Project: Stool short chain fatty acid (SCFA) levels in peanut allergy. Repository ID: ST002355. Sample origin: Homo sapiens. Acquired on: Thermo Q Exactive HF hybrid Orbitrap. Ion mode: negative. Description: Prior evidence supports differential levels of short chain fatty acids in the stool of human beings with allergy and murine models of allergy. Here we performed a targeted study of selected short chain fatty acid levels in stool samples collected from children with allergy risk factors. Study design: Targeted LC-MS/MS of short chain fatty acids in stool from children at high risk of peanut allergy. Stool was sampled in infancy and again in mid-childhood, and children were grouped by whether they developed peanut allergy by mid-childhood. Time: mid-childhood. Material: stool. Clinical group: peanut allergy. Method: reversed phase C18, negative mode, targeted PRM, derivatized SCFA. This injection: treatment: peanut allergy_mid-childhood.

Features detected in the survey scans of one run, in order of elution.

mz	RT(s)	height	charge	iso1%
365.889	477	7.9e3	-	-
287.087	477	1.0e4	-	-
298.130	477	7.9e3	-	-
427.102	477	6.8e3	-	-
242.034	477	5.6e3	-	-
223.095	478	2.1e4	-	-
184.024	478	9.2e3	-	-
308.890	478	5.7e3	-	-
381.096	478	5.3e3	-	-
307.856	478	5.2e3	-	-
175.993	478	1.1e4	-	-
206.007	478	1.1e4	-	-
322.060	478	9.9e3	-	-
354.071	478	8.8e3	-	-
266.948	478	7.0e3	-	-
341.179	478	5.1e3	-	-
349.079	478	1.7e4	-	-
201.015	478	5.6e3	-	-
332.089	479	2.0e4	-	-
390.875	479	6.6e3	-	-
329.839	479	6.5e3	-	-
325.166	479	8.2e3	-	-
193.087	479	6.7e3	-	-
266.115	479	6.3e3	-	-
180.929	479	8.2e3	-	-
252.903	480	2.4e4	-	-
182.899	480	1.2e4	-	-
239.092	480	5.2e3	-	-
187.888	480	5.1e3	-	-
312.172	480	1.2e4	-	-
193.932	480	5.3e3	-	-
242.875	481	6.8e3	-	-
411.894	481	6.8e3	-	-
219.862	481	5.1e3	-	-
299.096	481	1.4e4	-	-
248.068	481	7.8e3	-	-
245.139	481	7.0e3	-	-
273.924	481	5.0e3	-	-
323.079	482	1.8e4	-	-
160.935	482	7.7e3	-	-
437.849	482	6.9e3	-	-
376.152	482	6.4e3	-	-
179.902	482	5.4e3	-	-
174.914	482	1.4e4	-	-
261.851	482	1.4e4	-	-
339.200	482	1.3e4	-	-
235.861	482	1.0e4	-	-
296.890	482	1.4e4	-	-
229.132	483	2.6e4	-	-
344.162	483	1.2e4	-	-
468.897	483	6.7e3	-	-
442.894	483	1.6e4	-	-
411.146	483	8.5e3	-	-
371.154	483	8.2e3	-	-
335.094	483	1.2e4	-	-
168.948	483	8.7e3	-	-
395.020	484	2.3e4	-	-
332.922	484	2.1e4	-	-
282.936	484	1.3e4	-	-
319.000	484	1.3e4	-	-
355.159	485	2.8e4	-	-
301.123	485	2.7e4	-	-
351.969	485	2.3e4	-	-
365.141	485	1.9e4	-	-
333.035	485	1.8e4	-	-
174.996	485	1.8e4	-	-
357.186	485	2.8e4	-	-
459.158	485	2.7e4	-	-
339.088	485	2.6e4	-	-
427.989	485	2.4e4	-	-
313.124	485	2.4e4	-	-
307.032	485	2.4e4	-	-
263.005	485	2.4e4	-	-
263.157	485	2.0e4	-	-
485.184	485	1.5e4	-	-
222.688	486	1.7e4	-	-
370.887	486	1.6e4	-	-
246.886	486	2.2e4	-	-
362.941	486	2.1e4	-	-
324.999	486	1.7e4	-	-
174.914	486	1.6e4	-	-
162.019	486	1.3e4	-	-
176.951	487	2.6e4	-	-
343.906	487	2.2e4	-	-
170.985	487	1.7e4	-	-
320.977	487	1.2e4	-	-
181.016	487	1.0e4	-	-
168.029	487	1.3e4	-	-
185.081	487	1.2e4	-	-
290.076	488	2.1e4	-	-
216.937	488	1.4e4	-	-
265.851	488	1.0e4	-	-
339.909	488	7.8e3	-	-
343.867	488	1.8e4	-	-
156.924	488	1.4e4	-	-
248.068	488	1.3e4	-	-
250.145	488	1.3e4	-	-
401.926	488	1.2e4	-	-
309.880	488	1.0e4	-	-
175.968	488	9.7e3	-	-
